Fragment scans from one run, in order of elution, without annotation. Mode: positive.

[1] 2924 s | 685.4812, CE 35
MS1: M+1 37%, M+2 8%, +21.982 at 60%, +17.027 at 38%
319.8238 73
357.2467 33
373.0859 38
424.3692 28
469.5333 26
573.3071 34
587.2038 42
626.5206 54
635.2852 100
667.6299 65

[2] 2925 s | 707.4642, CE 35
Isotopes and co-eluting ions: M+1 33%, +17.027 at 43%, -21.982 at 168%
261.1147 3
351.2189 3
451.4658 5
521.4815 3
573.4348 4
577.7199 3
595.5428 100
601.8246 3
613.6411 6
690.4540 3

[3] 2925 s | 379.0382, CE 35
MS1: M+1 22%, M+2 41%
310.0037 33
310.9603 100

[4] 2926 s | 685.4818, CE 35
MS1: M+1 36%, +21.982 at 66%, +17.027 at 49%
317.0426 100
325.9783 32
331.3818 26
432.0340 35
573.5617 46
587.4638 45
625.1927 57
627.6467 29
629.5756 29
642.8493 33

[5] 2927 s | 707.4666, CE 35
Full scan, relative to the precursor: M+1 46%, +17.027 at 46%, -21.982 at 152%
573.4028 4
577.6460 2
595.4695 100
609.3998 2
613.3903 3

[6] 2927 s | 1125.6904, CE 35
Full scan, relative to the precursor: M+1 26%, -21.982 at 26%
864.5757 2
995.6558 8
996.6635 6
1039.6858 4
1066.6108 83
1067.6273 100
1096.5172 2
1097.7479 4
1106.6775 18
1107.7007 24

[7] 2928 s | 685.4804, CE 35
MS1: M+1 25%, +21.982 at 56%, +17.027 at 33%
351.1654 66
524.4721 46
532.1456 100
558.1995 35
573.5310 57
587.3892 61
615.5129 38
626.5314 75
627.5391 72
667.6789 79

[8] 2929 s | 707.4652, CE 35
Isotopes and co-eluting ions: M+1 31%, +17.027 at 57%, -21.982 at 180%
352.3367 3
379.6654 3
451.2257 6
573.4634 9
595.5212 100
616.3406 3
690.5997 7
698.3852 2

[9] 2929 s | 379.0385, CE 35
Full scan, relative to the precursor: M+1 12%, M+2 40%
309.9669 32
310.9637 100

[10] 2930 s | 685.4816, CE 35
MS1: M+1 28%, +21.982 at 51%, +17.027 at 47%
317.7154 96
573.1527 65
625.4861 41
626.6071 78
627.3620 100
642.4761 52
653.5587 84
657.1754 45
667.4444 83
668.5433 58

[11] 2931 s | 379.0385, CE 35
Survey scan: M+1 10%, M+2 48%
310.0063 31
310.9961 100

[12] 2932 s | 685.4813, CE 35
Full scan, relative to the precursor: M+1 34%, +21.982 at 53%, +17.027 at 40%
242.1947 30
432.3391 35
512.3593 29
556.6679 28
572.4678 31
573.3632 34
587.5368 37
625.6423 49
642.2620 30
667.0772 100

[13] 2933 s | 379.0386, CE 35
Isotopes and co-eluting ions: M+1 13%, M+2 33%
310.0078 31
311.0595 100

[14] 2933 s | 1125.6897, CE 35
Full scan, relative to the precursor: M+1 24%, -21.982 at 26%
995.6702 9
996.6519 5
1038.6560 4
1039.8237 3
1066.1594 24
1066.7595 100
1067.6147 65
1096.6887 4
1106.6294 28
1107.6667 18

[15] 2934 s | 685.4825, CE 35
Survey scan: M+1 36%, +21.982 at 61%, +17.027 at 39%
351.3599 32
378.0242 32
425.2277 21
426.2906 27
473.1481 27
573.6306 54
593.3250 30
626.5062 75
642.7342 25
667.2375 100

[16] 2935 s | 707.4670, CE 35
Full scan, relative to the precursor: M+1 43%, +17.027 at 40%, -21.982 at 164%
429.2300 2
509.0784 3
573.6094 2
594.9180 6
595.5565 100
613.5829 4
675.7365 3

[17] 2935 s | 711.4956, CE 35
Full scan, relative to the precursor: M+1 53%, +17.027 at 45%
479.2331 4
521.4875 7
550.0626 4
557.3910 4
561.1166 7
563.4706 6
593.0997 5
598.4763 4
599.5812 100
613.3506 7

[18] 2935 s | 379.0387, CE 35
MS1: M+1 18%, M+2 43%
309.9173 32
310.9173 100

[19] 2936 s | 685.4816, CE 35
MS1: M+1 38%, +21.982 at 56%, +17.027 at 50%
333.3747 32
442.4690 52
443.3268 21
457.2560 35
463.3649 31
521.5042 48
559.1115 23
573.4749 100
626.4482 34
667.5219 53

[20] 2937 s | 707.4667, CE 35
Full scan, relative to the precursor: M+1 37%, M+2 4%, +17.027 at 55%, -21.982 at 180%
471.4933 3
521.5436 4
526.2960 2
573.5354 4
577.3735 4
595.3867 100
609.6736 3
613.4911 6
689.6638 4
690.5984 2

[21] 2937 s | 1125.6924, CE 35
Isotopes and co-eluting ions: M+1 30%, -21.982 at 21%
995.6674 7
996.6041 5
1038.6573 3
1039.5867 3
1066.5652 100
1067.5978 71
1096.5883 3
1097.6458 3
1106.6257 22
1107.6401 18

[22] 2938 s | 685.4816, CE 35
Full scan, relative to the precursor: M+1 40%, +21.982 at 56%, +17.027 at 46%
240.2973 18
317.3723 59
425.6537 65
455.4654 21
557.3868 27
559.4368 21
573.3104 96
626.5573 100
643.8034 64
669.7058 27

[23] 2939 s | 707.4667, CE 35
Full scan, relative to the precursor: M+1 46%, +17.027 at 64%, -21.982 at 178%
411.3948 3
468.4523 3
539.6926 5
573.5182 5
577.7050 3
580.5117 3
595.0532 36
595.6566 100
613.5065 9
689.4919 8

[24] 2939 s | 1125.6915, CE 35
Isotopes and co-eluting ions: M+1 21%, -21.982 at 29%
995.7563 6
996.6901 7
1038.5660 3
1039.6920 4
1066.0518 13
1066.7373 66
1067.6550 100
1097.6870 4
1106.6086 15
1107.6616 26

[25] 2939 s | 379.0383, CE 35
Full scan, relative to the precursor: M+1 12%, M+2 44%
310.1403 42
311.0230 100

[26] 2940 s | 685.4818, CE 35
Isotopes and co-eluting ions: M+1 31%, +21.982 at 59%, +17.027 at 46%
305.3499 29
319.2377 54
325.2676 28
404.8232 37
430.0802 86
463.4749 44
541.9872 33
587.7089 46
653.3015 72
666.6361 100

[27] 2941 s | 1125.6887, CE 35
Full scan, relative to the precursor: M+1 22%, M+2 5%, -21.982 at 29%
995.7141 5
996.7145 8
1038.6929 3
1039.7203 4
1066.5107 75
1067.5728 100
1096.6582 2
1097.6653 4
1106.5913 18
1107.6399 23

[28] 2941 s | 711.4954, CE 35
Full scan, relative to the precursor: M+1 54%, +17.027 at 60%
327.2284 5
393.2370 7
451.3771 6
565.7869 8
570.3605 11
598.5932 36
599.4513 100
692.9727 8
693.5759 11
695.1119 15

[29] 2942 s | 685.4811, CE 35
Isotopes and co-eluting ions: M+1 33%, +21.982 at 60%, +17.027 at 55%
265.1258 15
384.3709 35
406.7507 15
429.3614 10
503.2462 21
573.3080 100
607.2046 22
625.8268 13
642.2114 12
643.0938 21

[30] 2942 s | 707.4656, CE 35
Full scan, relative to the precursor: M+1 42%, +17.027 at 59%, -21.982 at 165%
317.3005 3
487.5175 3
499.3011 3
539.6168 3
573.3340 3
577.5316 3
595.4489 100
613.1087 2
688.8535 4
689.4913 2

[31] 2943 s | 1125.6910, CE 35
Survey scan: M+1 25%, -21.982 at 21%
864.3099 3
995.6284 7
996.6733 8
1039.6743 4
1066.1472 20
1066.8763 100
1067.7107 94
1097.7225 3
1106.6509 22
1107.6782 30

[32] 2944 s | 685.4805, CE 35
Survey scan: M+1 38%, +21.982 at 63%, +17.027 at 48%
334.8959 80
347.1725 85
355.1827 64
541.5231 73
551.4333 91
573.1963 100
625.1385 90
626.2467 66
644.2067 83
667.6248 88

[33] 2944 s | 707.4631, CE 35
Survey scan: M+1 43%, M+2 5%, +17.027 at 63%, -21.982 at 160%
469.2131 3
539.5316 3
573.3166 2
595.4612 100
609.4932 2
613.5095 7

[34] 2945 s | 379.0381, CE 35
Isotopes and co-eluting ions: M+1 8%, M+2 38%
309.9878 31
311.0494 100

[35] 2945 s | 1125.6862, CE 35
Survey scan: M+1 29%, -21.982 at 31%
995.7012 7
996.6841 5
1038.7047 3
1039.6541 3
1065.9436 14
1066.6897 100
1067.6470 80
1096.7050 4
1106.6526 24
1107.6746 22

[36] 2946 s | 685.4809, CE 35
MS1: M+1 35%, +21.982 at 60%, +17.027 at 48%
217.2349 52
343.2758 34
400.9503 24
429.9581 34
473.2286 40
565.1055 26
573.3571 100
627.3436 77
644.1376 37
657.2205 49

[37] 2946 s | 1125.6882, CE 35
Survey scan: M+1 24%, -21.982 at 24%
995.5898 5
996.6006 8
1038.8101 3
1039.7002 4
1066.0740 15
1066.8181 78
1067.6570 100
1097.6511 4
1106.7487 15
1107.7632 31

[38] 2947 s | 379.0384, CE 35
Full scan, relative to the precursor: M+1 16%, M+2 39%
309.9560 35
310.9723 100

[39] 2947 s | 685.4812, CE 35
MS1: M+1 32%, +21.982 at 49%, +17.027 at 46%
291.0278 52
409.2861 46
461.3370 64
505.3417 44
573.3191 89
587.4400 51
626.6031 100
627.2495 64
643.8171 73
648.4180 59

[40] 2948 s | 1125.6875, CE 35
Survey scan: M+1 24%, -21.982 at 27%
995.6465 6
996.6328 4
1038.6989 3
1039.6349 2
1066.6034 100
1067.6285 61
1096.5763 4
1097.6333 2
1106.6398 21
1107.6316 16

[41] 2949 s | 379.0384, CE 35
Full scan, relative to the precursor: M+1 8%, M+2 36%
310.0088 30
310.9774 100

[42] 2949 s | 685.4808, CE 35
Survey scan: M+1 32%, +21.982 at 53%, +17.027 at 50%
347.1746 23
473.1536 57
475.1500 38
513.5269 34
551.6480 23
573.5531 100
596.7745 32
666.6696 51
667.6052 27
668.3234 25

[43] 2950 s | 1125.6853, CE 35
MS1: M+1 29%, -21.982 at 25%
995.5221 8
996.6248 4
1038.6824 3
1039.6941 3
1065.9662 13
1066.6868 100
1067.6313 62
1096.6772 3
1106.5988 25
1107.6499 16

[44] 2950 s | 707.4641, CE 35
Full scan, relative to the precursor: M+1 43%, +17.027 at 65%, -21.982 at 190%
235.2358 2
261.2371 2
451.4852 3
469.4086 3
539.4096 3
573.1053 2
595.5419 100
613.6191 2
616.5578 3
675.6626 2

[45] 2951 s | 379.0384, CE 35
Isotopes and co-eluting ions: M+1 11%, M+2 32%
309.9340 29
310.9603 100

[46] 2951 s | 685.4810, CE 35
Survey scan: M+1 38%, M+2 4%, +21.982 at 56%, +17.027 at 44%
290.2010 29
458.3535 23
462.8970 40
514.5923 19
533.2073 23
537.7064 48
543.3763 23
573.5242 100
628.5536 32
666.9361 29

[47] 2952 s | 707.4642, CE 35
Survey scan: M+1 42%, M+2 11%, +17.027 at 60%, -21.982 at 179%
431.6904 3
469.2027 3
508.6805 3
521.6766 4
573.6491 12
577.7110 3
595.4824 100
609.2891 2
613.5718 8
675.4749 4

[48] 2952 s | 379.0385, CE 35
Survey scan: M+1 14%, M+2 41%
310.1288 40
311.0043 100

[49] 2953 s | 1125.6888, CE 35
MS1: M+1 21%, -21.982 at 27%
995.6934 6
996.6289 5
1038.5735 2
1039.5867 3
1066.5850 100
1067.6244 77
1096.6906 3
1097.7452 3
1106.6360 23
1107.7035 21

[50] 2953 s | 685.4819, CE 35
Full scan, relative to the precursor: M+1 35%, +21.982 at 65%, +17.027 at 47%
192.9034 49
307.3041 56
573.6130 76
587.1031 54
625.4398 81
627.5908 45
644.2587 72
645.3384 100
666.8934 46
667.6470 76

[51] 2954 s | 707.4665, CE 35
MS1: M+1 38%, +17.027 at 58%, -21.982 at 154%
301.0548 3
451.3998 2
469.4407 4
508.1531 3
573.5564 6
595.4063 100
694.0391 2

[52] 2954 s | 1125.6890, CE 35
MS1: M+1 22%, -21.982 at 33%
995.5763 4
996.5782 6
1038.8313 2
1039.6521 3
1065.7269 4
1066.6709 47
1067.6016 100
1097.7106 4
1106.5583 9
1107.6350 27

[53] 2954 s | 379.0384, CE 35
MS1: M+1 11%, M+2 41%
310.0843 38
310.9529 100

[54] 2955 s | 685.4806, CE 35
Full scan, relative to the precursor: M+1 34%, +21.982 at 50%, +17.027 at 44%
304.3491 29
317.2198 27
417.3187 28
425.7430 30
573.3513 100
587.5911 48
625.3164 41
643.9129 50
653.5021 46
667.6367 26

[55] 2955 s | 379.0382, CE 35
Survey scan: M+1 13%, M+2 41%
309.9837 32
311.0543 100

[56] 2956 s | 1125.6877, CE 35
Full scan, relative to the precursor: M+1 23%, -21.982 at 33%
995.5934 6
996.5869 6
1038.6593 3
1039.6299 4
1066.5801 100
1067.6177 90
1096.6328 3
1097.6742 4
1106.6299 21
1107.6746 24

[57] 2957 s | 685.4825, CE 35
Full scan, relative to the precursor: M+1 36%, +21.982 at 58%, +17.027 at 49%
407.2255 32
474.2726 38
477.0823 33
572.3917 38
573.5439 62
587.6859 52
611.2665 60
626.6087 77
627.4711 100
667.2271 29

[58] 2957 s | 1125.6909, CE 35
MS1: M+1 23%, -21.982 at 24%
995.7167 5
996.6576 4
1038.5425 3
1039.6672 2
1066.6069 100
1067.6088 54
1096.6288 4
1097.6930 2
1106.6543 22
1107.6580 15

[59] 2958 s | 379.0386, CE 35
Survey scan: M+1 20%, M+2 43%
310.0461 38
310.9763 100

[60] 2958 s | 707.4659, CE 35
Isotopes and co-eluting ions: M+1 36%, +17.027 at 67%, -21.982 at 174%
407.4313 2
469.3323 2
525.7383 3
573.4294 3
577.4434 2
595.3585 100
605.3532 2
613.5196 3
675.5286 5
690.2497 3

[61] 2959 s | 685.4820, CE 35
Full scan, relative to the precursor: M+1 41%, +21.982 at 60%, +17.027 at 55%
428.4647 23
572.8532 88
573.4726 100
587.2332 69
605.7245 39
611.7741 28
642.7233 47
649.7950 25
653.5711 39
666.5034 31

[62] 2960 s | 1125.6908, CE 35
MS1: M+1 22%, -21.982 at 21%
995.7039 6
996.6882 7
1038.5315 3
1039.5114 4
1065.9680 11
1066.6626 81
1067.6392 100
1096.5912 4
1106.6084 20
1107.6831 25

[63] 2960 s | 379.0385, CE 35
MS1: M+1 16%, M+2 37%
310.0134 30
310.9874 100

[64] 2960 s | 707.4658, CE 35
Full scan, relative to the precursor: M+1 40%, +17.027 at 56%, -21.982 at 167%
321.1543 2
503.3018 2
521.4289 2
573.4055 5
577.5621 3
595.4968 100
609.4767 4
612.4047 2
613.6215 5
689.4537 3

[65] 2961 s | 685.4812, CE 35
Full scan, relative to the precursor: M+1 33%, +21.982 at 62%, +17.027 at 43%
317.1747 19
480.2974 22
495.1099 18
497.3740 27
573.5440 100
587.5031 26
625.4113 75
627.6212 49
654.1442 28
656.2906 19

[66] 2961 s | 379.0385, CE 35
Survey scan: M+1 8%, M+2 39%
309.9321 27
310.9481 100

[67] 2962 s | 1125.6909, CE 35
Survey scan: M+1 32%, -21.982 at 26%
864.5802 3
995.6362 5
996.5673 6
1039.6448 4
1065.9998 12
1066.6389 63
1067.6161 100
1097.6028 4
1106.6467 16
1107.6587 27

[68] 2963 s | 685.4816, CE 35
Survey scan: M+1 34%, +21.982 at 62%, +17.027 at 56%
317.1950 68
319.0827 37
385.7397 30
512.3096 35
555.6521 38
572.5078 35
573.7570 100
653.4246 29
656.6016 38
667.4216 93

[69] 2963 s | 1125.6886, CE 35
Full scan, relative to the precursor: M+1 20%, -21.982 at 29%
995.6116 7
996.7377 5
1038.7163 3
1039.6633 3
1066.6069 100
1067.6462 84
1096.7161 4
1097.6843 3
1106.6526 21
1107.6824 21

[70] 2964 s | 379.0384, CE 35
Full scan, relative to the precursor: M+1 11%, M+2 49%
310.1464 41
311.0228 100

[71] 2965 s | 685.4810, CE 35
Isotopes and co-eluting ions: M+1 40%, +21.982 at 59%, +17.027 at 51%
347.3802 58
405.2592 38
524.4355 55
573.3146 37
587.6578 63
594.8106 56
609.4265 33
653.2998 35
666.5009 46
667.5938 100

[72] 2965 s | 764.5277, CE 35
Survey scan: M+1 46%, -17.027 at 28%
334.3193 8
335.2390 7
567.4211 16
585.3981 100
620.6137 6
651.5702 18
652.4901 49
706.5259 7
729.3314 21
746.7509 14

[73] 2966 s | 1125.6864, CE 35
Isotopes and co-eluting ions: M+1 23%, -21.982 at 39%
864.6031 3
995.6296 8
996.6385 3
1038.6716 3
1065.7534 7
1066.6763 100
1067.6328 54
1096.7072 4
1106.6412 24
1107.6581 15

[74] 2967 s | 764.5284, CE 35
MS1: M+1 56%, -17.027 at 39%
500.3055 7
511.5455 6
559.4126 7
567.4467 28
585.4416 100
651.4907 7
652.4468 51
728.5097 8
729.2639 12
746.3632 13

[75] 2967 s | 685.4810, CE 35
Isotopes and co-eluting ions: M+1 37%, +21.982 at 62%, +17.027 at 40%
294.0738 52
319.2184 58
333.2833 55
335.0627 88
509.6990 44
524.5503 73
550.4807 67
626.5621 100
640.5836 49
666.4814 57

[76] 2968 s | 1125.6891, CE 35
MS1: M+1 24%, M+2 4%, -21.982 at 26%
995.6165 6
996.6672 7
1038.7626 2
1039.6117 3
1066.5654 100
1067.6040 89
1096.7888 3
1097.6990 4
1106.6594 23
1107.6788 23

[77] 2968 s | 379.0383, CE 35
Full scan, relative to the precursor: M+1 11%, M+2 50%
309.9900 31
310.9710 100

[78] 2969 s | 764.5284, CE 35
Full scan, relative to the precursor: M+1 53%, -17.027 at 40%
335.2087 5
473.4656 8
553.8177 5
567.5385 14
585.4621 100
651.4883 24
652.6253 33
729.3947 7
745.7980 10
746.7202 5

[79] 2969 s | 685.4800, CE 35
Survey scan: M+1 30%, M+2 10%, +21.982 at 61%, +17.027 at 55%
347.3441 59
351.1577 45
565.5864 62
573.4888 56
587.3473 59
628.4229 48
643.1751 60
647.7973 69
656.9357 49
667.5805 100

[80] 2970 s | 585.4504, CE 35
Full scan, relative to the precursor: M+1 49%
461.4395 8
475.3719 30
487.3397 8
493.4601 62
501.3431 10
511.3774 34
515.3348 10
529.3730 10
549.4863 11
567.4129 100

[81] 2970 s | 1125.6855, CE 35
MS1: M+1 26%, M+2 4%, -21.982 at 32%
995.5813 8
996.6492 4
1038.7676 5
1066.0093 13
1066.6736 100
1067.6309 71
1096.5862 3
1097.6494 3
1106.6445 27
1107.6478 20

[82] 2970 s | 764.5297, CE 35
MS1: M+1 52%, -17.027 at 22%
333.2641 6
335.3278 7
493.7332 5
567.5703 12
585.4172 100
651.4323 18
652.4836 37
729.3557 21
745.3108 7
746.6313 10

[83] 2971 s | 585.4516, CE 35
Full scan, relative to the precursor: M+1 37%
309.3190 9
461.4003 8
475.4651 27
487.4408 14
493.4822 65
511.4604 31
515.3705 8
529.4892 10
549.4783 11
567.5263 100

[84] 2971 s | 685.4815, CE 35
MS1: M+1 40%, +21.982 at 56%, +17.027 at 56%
379.1399 45
424.9634 100
458.0280 36
555.6609 47
581.3595 35
625.3210 48
627.5859 83
649.2018 62
657.4745 37
666.9733 61

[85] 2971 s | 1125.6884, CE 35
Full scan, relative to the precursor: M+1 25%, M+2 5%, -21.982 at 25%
995.6172 6
996.5938 4
1038.6738 3
1039.6476 3
1066.5837 100
1067.6180 63
1096.5945 3
1097.6885 3
1106.6536 21
1107.6677 17

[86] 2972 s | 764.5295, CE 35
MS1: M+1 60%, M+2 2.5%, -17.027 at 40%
487.3718 5
493.4157 8
525.8251 6
567.4919 10
585.4766 100
651.4447 27
652.4390 53
729.3609 18
745.2009 7
746.2740 5

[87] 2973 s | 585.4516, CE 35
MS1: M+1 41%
309.3727 7
461.3315 9
475.3854 23
487.4689 8
493.5280 52
501.2982 9
511.3276 22
529.4888 14
549.3886 10
567.5036 100

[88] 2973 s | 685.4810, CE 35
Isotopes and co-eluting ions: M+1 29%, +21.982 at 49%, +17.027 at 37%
295.1669 98
384.6739 28
473.1896 91
497.4188 31
507.3159 25
572.5802 52
626.4118 35
627.5074 100
657.5449 46
667.5059 86

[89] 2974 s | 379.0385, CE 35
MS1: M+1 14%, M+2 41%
309.9803 31
311.0278 100

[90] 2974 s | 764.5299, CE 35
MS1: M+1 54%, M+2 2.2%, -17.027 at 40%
475.4988 5
567.5697 16
585.4157 100
634.3973 6
651.5446 23
652.5198 26
729.3609 15
732.2812 5
746.2934 5
747.4581 5

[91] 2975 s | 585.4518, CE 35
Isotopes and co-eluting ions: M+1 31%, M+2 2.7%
337.2900 7
461.3274 12
475.4027 23
487.4218 11
493.4325 61
501.3434 12
511.4669 24
515.4981 7
549.4969 8
567.4188 100

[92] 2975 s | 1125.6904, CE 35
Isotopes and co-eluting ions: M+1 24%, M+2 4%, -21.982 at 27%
995.5225 4
996.6329 8
1039.6736 4
1065.8942 6
1066.8506 67
1067.6748 100
1068.7042 3
1097.5840 4
1106.5961 11
1107.6763 28

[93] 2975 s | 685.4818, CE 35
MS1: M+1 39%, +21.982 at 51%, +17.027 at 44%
287.3329 26
317.1925 50
333.4003 62
351.3213 36
425.2744 50
461.1444 31
490.4899 49
573.2768 100
625.5197 34
666.7368 40

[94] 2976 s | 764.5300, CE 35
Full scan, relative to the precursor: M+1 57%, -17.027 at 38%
307.2444 4
493.3402 5
567.4765 12
585.3863 100
651.3495 13
652.5015 36
722.9359 6
728.7571 5
729.3768 17
746.3737 4

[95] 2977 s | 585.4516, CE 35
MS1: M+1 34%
309.1777 8
461.4612 9
475.3862 23
487.3851 9
493.4908 58
501.4083 9
511.4518 22
515.3832 7
549.4385 10
567.4011 100

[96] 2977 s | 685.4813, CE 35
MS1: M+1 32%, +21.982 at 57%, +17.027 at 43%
301.3738 20
317.3770 27
342.9916 19
451.2083 17
573.5975 65
627.4868 49
649.4088 100
667.3293 44
667.9472 35
668.6804 17

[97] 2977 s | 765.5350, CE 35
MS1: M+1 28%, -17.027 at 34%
335.1254 9
412.0892 8
510.4120 9
586.4985 10
597.6633 12
635.5166 20
651.6566 9
653.5746 100
655.2856 19
747.3151 30

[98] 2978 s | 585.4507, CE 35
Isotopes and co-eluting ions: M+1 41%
395.3795 7
461.4783 8
475.5113 28
487.4086 8
493.3248 55
501.3930 9
511.3992 25
529.4459 10
549.4202 9
567.4028 100

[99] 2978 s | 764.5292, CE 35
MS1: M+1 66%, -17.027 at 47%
335.3728 5
403.3578 5
567.4982 19
585.4976 100
634.3328 5
651.3839 20
652.5172 37
729.4589 15
746.1890 5
746.9111 8

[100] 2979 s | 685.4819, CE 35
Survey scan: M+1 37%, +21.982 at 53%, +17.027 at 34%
288.9969 56
373.3610 92
473.1548 63
517.3951 74
573.3286 82
582.3973 60
597.9540 70
613.4769 100
625.5650 75
627.4199 55

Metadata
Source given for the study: Brassica oleracea var. capitata
Acquired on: LTQ-FT (Thermo Fisher Scientific)
Run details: organism: Brassica oleracea var. capitata; cultivar: Hatukoi; tissue: leaf
Dataset: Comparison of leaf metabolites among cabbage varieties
